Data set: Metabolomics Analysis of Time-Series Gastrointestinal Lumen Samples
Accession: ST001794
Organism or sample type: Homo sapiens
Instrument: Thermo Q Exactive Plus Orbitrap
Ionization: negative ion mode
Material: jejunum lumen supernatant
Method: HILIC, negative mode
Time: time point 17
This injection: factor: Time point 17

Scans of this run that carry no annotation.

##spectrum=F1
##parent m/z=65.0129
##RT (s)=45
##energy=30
* 56.871[1]
* 60.439[1]
* 65.013[100]
//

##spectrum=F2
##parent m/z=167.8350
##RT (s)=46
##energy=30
* 132.866[100]
* 167.835[23]
//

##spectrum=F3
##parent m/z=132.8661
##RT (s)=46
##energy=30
* 85.968[1]
* 108.966[2]
* 125.055[1]
* 132.866[100]
//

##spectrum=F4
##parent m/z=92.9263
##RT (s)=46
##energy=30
* 53.428[9]
* 56.661[10]
* 71.274[9]
* 92.926[100]
//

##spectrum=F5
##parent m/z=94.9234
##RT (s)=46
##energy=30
* 76.968[37]
* 94.923[100]
//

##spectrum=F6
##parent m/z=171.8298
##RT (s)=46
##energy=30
* 67.992[2]
* 99.924[3]
* 134.863[100]
* 136.861[96]
* 149.829[2]
* 171.830[38]
//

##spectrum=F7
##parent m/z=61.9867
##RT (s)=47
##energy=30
* 61.987[100]
//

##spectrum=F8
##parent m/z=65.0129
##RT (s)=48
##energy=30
* 51.206[1]
* 51.931[1]
* 65.013[100]
//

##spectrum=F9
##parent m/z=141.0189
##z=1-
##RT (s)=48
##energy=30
* 50.396[6]
* 64.299[6]
* 107.191[6]
* 114.008[86]
* 122.855[6]
* 141.019[100]
//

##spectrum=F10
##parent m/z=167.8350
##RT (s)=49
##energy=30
* 132.866[100]
* 141.019[3]
* 167.835[21]
//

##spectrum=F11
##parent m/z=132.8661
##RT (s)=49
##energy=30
* 50.547[1]
* 69.726[1]
* 84.010[1]
* 112.249[1]
* 116.861[1]
* 132.866[100]
//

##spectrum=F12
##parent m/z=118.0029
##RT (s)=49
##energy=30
* 60.889[16]
* 77.330[16]
* 107.229[16]
* 118.003[100]
//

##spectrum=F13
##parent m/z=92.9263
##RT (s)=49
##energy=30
* 92.926[100]
* 93.008[11]
//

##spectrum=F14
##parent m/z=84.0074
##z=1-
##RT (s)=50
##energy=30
* 50.257[100]
* 53.878[92]
//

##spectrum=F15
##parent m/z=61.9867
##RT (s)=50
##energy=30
* 61.987[100]
//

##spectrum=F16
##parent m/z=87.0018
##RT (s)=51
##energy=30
* 50.991[1]
* 87.002[100]
//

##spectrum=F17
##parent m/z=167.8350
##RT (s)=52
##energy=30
* 132.866[100]
* 167.835[17]
//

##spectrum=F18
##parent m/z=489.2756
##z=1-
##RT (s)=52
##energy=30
* 283.109[100]
//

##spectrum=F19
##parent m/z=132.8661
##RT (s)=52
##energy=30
* 55.706[1]
* 67.485[1]
* 69.995[2]
* 78.159[1]
* 82.348[2]
* 90.578[2]
* 111.081[2]
* 132.866[100]
//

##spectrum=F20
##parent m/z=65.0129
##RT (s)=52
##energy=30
* 54.071[1]
* 54.935[1]
* 65.013[100]
//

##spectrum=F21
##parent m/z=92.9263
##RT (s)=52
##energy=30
* 53.113[9]
* 92.926[100]
//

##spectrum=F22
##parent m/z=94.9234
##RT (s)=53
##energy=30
* 76.968[52]
* 94.923[100]
//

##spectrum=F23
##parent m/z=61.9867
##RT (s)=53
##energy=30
* 61.987[100]
//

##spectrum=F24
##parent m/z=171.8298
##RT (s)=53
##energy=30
* 61.538[2]
* 91.136[2]
* 98.183[2]
* 104.526[2]
* 110.384[2]
* 134.864[100]
* 136.861[96]
* 151.611[2]
* 171.830[48]
//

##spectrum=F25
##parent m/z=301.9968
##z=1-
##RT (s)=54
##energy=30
* 54.294[3]
* 63.631[3]
* 85.136[2]
* 112.000[30]
* 125.728[3]
* 199.347[12]
* 231.994[92]
* 301.997[100]
//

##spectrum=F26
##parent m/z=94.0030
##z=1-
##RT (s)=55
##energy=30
* 52.490[6]
* 56.334[6]
* 59.320[6]
* 64.005[43]
* 80.140[6]
* 94.003[100]
//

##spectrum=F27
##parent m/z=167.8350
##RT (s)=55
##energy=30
* 132.866[100]
* 167.835[19]
//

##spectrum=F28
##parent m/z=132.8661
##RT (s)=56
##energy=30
* 73.432[1]
* 93.087[1]
* 118.604[1]
* 132.866[100]
//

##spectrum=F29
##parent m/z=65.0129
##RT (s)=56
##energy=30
* 64.005[3]
* 65.013[100]
//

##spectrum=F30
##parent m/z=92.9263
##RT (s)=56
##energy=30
* 80.757[12]
* 92.926[100]
//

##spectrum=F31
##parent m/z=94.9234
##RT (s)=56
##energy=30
* 67.097[20]
* 76.968[39]
* 87.012[21]
* 94.924[100]
//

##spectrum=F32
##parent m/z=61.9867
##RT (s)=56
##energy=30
* 61.987[100]
//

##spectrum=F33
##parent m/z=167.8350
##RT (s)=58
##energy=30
* 132.866[100]
* 167.835[22]
//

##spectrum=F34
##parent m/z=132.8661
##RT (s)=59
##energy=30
* 56.652[2]
* 70.755[2]
* 80.793[2]
* 132.866[100]
//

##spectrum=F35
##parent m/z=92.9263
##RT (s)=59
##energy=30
* 64.005[7]
* 65.013[100]
* 65.997[29]
* 92.926[36]
//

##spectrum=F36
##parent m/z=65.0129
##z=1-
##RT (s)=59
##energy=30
* 64.005[2]
* 65.013[100]
//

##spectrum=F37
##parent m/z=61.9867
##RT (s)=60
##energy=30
* 61.987[100]
//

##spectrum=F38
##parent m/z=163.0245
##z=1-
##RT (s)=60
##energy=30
* 65.013[100]
//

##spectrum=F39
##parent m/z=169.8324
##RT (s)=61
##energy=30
* 132.866[33]
* 134.864[100]
* 169.832[29]
//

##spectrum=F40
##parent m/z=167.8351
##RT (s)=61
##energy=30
* 132.866[100]
* 167.835[20]
//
